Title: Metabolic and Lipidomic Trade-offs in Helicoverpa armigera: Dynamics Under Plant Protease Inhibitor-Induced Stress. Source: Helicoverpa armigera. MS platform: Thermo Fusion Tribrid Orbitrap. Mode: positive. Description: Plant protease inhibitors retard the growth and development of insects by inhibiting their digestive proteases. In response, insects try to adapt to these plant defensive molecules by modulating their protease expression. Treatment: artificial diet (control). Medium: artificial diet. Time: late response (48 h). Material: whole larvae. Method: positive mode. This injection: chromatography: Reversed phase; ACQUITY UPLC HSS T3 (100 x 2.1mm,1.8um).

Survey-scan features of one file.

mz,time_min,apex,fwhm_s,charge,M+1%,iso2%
541.335,4.03,2.4e5,15,1,32,23
536.380,4.03,2.1e5,11,1,21,-
573.391,4.03,1.3e5,22,-,-,-
368.389,4.03,8.8e4,16,1,26,-
659.515,4.03,6.6e4,25,1,32,-
526.410,4.06,5.4e5,14,1,32,6
414.358,4.06,3.9e5,16,1,28,-
991.556,4.06,2.4e5,16,1,77,24
516.333,4.06,1.9e5,16,-,-,-
554.406,4.06,1.7e5,16,1,33,-
275.258,4.06,1.4e5,13,1,19,-
1007.530,4.06,1.3e5,15,1,65,25
559.361,4.06,1.1e5,13,1,34,-
860.602,4.06,1.0e5,11,1,56,-
357.300,4.06,7.9e4,15,1,30,-
685.429,4.06,5.7e4,14,1,50,-
286.274,4.06,4.1e4,14,-,-,-
376.319,4.09,5.8e5,20,1,25,-
392.293,4.09,9.5e4,16,-,-,-
399.395,4.09,4.5e4,18,-,-,-
336.326,4.12,5.6e5,18,1,21,-
614.485,4.12,2.5e5,34,1,35,8
439.390,4.12,2.2e5,14,1,23,-
398.374,4.12,6.6e4,16,1,29,-
309.203,4.12,6.2e4,54,-,-,-
319.300,4.12,5.1e4,14,-,-,-
472.275,4.15,2.2e5,14,1,40,-
397.201,4.15,6.5e4,16,1,36,-
570.458,4.18,3.4e5,22,1,31,7
576.333,4.18,2.6e5,13,1,40,9
392.314,4.18,1.6e5,20,1,22,-
575.312,4.18,7.4e4,14,-,-,-
429.442,4.18,4.9e4,13,-,-,-
536.371,4.24,2.4e5,16,1,30,-
468.309,4.24,7.1e4,16,1,29,-
561.334,4.24,6.4e4,13,1,34,-
578.479,4.24,5.6e4,13,-,-,-
526.432,4.27,3.7e5,20,1,28,5
446.421,4.27,5.0e4,13,-,-,-
374.303,4.29,5.7e5,16,1,25,-
